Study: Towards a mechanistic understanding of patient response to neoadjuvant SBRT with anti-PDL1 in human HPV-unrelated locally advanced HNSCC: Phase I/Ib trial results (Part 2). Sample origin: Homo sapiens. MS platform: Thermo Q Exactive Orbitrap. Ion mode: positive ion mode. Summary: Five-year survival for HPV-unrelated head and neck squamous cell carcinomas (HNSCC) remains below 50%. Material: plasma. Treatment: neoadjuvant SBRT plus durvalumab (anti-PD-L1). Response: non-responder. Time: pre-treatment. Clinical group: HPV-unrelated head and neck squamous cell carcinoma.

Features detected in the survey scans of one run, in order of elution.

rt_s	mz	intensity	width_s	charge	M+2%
112	135.117	1.0e5	4	-	-
112	387.073	9.7e4	2	-	-
112	122.096	9.5e4	6	-	-
112	120.025	8.4e4	4	-	-
112	102.055	7.4e4	5	-	-
112	98.079	6.4e4	4	-	-
112	364.110	6.1e4	4	-	-
112	165.031	5.3e4	4	-	-
112	378.111	2.0e5	2	-	-
112	267.120	1.3e5	2	-	-
112	223.169	7.7e4	2	-	-
112	750.452	7.7e4	2	-	-
112	126.972	7.0e4	3	-	-
112	194.117	7.0e4	1	-	-
112	149.096	4.9e4	2	-	-
113	109.521	4.5e5	4	-	-
113	111.522	4.0e5	4	-	-
113	309.205	2.1e5	2	-	-
113	199.169	1.5e5	4	-	-
113	507.232	1.4e5	2	-	-
113	303.180	1.1e5	1	-	-
113	850.468	1.0e5	1	-	-
113	181.988	1.0e5	3	-	-
113	370.162	6.6e4	1	-	-
113	155.992	6.6e4	3	-	-
113	247.166	4.9e4	5	-	-
113	140.011	4.5e5	2	-	-
113	367.209	4.1e5	3	1	-
113	208.073	4.0e5	2	-	-
113	172.956	1.4e5	3	-	-
113	210.127	1.2e5	9	-	-
113	239.127	7.9e4	2	-	-
113	224.011	6.3e4	3	-	-
113	108.067	4.1e4	4	-	-
113	213.112	4.1e4	2	-	-
113	297.146	4.4e5	3	-	-
113	345.227	3.5e5	3	1	-
113	269.135	2.5e5	2	-	-
113	217.979	1.5e5	3	-	-
113	301.164	1.3e5	1	-	-
